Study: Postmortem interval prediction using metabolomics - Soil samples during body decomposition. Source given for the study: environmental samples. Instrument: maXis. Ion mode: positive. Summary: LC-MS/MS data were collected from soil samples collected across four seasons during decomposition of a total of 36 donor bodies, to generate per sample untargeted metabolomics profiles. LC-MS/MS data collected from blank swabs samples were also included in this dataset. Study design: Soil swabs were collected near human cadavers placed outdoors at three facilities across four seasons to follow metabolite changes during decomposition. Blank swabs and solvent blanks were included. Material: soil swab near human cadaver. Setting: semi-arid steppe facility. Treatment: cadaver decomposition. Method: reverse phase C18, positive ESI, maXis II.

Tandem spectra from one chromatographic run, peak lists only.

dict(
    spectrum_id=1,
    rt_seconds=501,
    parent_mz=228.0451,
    ions=[(228.046, 999), (127.118, 171), (151.112, 145), (169.047, 112), (208.031, 112), (153.137, 78), (109.849, 53)]
)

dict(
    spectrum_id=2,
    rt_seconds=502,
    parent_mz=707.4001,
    ions=[(707.394, 999), (337.109, 105), (337.091, 96), (651.322, 90), (365.113, 53), (315.030, 51), (505.274, 49), (652.334, 41), (522.206, 37), (117.091, 36), (176.134, 36), (549.265, 36), (705.342, 36), (475.193, 36), (175.130, 31), (413.292, 30), (449.178, 28), (521.191, 27), (221.077, 27), (338.094, 27), (578.257, 26), (115.080, 25)]
)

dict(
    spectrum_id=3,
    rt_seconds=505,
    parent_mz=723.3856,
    ions=[(723.391, 999), (667.321, 158), (555.210, 138), (611.269, 73), (667.275, 54), (612.241, 37), (668.332, 35), (499.148, 33), (499.120, 32), (668.273, 32), (337.157, 32), (593.259, 31), (481.140, 29), (275.202, 22), (465.212, 22), (721.432, 20), (167.073, 19), (669.301, 19), (721.381, 19), (721.341, 18), (601.345, 18), (465.178, 18)]
)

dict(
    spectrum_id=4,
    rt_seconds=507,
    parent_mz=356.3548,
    ions=[(133.097, 999), (296.196, 900), (187.115, 760), (353.029, 577), (268.251, 563), (321.315, 478), (338.338, 478)]
)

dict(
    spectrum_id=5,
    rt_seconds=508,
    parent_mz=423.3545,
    ions=[(180.986, 999), (217.193, 852), (191.180, 598), (199.117, 416), (95.083, 375), (253.161, 370), (245.181, 360), (189.159, 304), (296.235, 304), (163.148, 289), (231.207, 289), (247.206, 279), (307.311, 279), (203.129, 274), (205.172, 264), (207.183, 259), (327.252, 254), (421.370, 248), (237.067, 243), (177.162, 233), (321.229, 223), (342.282, 223)]
)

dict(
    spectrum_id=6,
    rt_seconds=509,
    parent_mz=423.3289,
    ions=[(180.991, 999), (421.337, 927), (327.253, 740), (123.119, 697), (339.273, 633), (408.346, 589), (367.194, 553), (365.125, 539), (180.972, 525), (197.141, 518), (237.056, 518), (421.400, 510), (162.988, 481), (421.266, 474), (219.176, 467), (245.228, 467), (109.099, 446), (403.337, 446), (201.164, 417), (111.118, 410), (180.962, 410), (407.336, 410)]
)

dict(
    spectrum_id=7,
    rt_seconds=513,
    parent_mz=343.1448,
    ions=[(163.072, 999), (105.035, 431), (164.084, 243), (163.026, 206), (341.265, 196), (327.236, 169), (184.128, 122), (341.344, 108), (197.131, 100), (175.137, 71), (163.179, 50), (155.803, 48), (207.930, 48)]
)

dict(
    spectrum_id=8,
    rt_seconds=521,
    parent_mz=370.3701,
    ions=[(370.375, 999), (177.164, 145), (219.211, 128), (107.087, 120), (285.232, 106), (303.226, 99), (121.106, 95), (189.125, 79), (335.339, 77), (220.994, 72), (368.314, 72), (350.287, 70), (368.075, 68), (252.732, 35), (315.673, 35), (353.350, 33), (285.351, 29)]
)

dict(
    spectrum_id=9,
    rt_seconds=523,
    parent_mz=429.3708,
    ions=[(427.362, 999), (409.356, 633), (411.343, 250), (367.329, 234), (185.141, 214), (176.116, 159), (410.349, 157), (249.199, 151), (133.103, 149), (393.272, 149), (263.184, 135), (391.332, 134), (411.394, 129), (175.126, 126), (175.150, 124), (129.095, 120), (137.134, 116), (235.242, 116), (395.268, 116), (413.383, 116), (97.103, 115), (383.384, 109)]
)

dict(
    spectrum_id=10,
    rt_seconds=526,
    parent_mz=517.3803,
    ions=[(233.118, 999), (171.135, 138), (195.166, 137), (121.063, 119), (234.110, 119), (161.133, 111), (365.120, 101), (447.353, 99), (195.119, 95), (515.371, 95), (393.309, 88), (251.092, 86), (177.177, 84), (333.305, 84), (381.327, 74), (124.086, 72), (227.202, 72), (179.135, 70), (211.137, 68), (495.099, 68), (177.129, 66), (217.171, 66)]
)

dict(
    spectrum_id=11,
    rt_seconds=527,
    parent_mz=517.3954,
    ions=[(233.110, 999), (517.391, 822), (234.114, 207), (235.115, 199), (209.158, 149), (233.169, 147), (223.075, 113), (179.125, 111), (462.840, 109), (235.083, 107), (156.097, 103), (268.161, 99), (281.198, 99), (177.113, 97), (241.119, 95), (169.124, 89), (195.136, 87), (515.358, 87), (514.346, 85), (179.146, 73), (388.324, 70), (514.405, 67)]
)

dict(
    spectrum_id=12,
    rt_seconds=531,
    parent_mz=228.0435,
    ions=[(184.171, 999), (113.024, 867), (181.024, 867), (205.962, 358), (179.878, 339)]
)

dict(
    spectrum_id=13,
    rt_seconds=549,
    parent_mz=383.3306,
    ions=[(383.327, 999), (247.249, 76), (125.134, 64), (339.315, 57), (213.174, 52), (177.126, 49), (227.131, 48), (229.198, 46), (349.335, 45), (175.088, 44), (381.311, 43), (105.073, 42), (189.110, 40), (381.060, 37), (201.160, 34), (253.167, 34), (366.327, 32), (381.364, 26), (192.183, 17), (173.139, 15)]
)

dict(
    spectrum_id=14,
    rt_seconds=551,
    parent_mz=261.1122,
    ions=[(185.138, 999), (209.109, 645), (243.118, 594), (155.148, 228)]
)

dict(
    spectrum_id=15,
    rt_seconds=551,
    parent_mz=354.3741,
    ions=[(354.374, 999), (237.870, 64), (213.164, 63), (140.136, 60), (222.035, 28), (290.696, 24)]
)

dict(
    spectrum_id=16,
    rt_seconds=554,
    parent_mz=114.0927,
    ions=[(114.093, 999), (97.051, 207)]
)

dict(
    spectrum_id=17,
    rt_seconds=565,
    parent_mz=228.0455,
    ions=[(228.046, 999), (149.059, 124), (175.128, 103), (185.058, 74)]
)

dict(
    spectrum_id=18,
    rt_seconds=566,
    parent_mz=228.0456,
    ions=[(209.171, 999), (149.065, 784), (175.139, 676), (226.214, 661), (187.064, 599), (158.962, 584), (167.107, 523)]
)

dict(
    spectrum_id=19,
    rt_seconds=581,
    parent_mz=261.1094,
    ions=[(261.113, 999), (215.172, 83), (229.143, 68), (255.994, 60), (114.942, 23), (153.991, 23)]
)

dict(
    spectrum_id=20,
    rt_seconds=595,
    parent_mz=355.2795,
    ions=[(134.999, 999), (182.863, 902), (230.145, 709), (223.108, 645), (233.083, 596), (351.796, 500), (298.230, 435), (217.073, 306), (137.970, 290), (274.853, 290)]
)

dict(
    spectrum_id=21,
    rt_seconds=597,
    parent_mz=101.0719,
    ions=[(101.070, 999), (101.031, 139), (100.513, 117), (101.101, 61), (101.382, 49), (101.186, 25)]
)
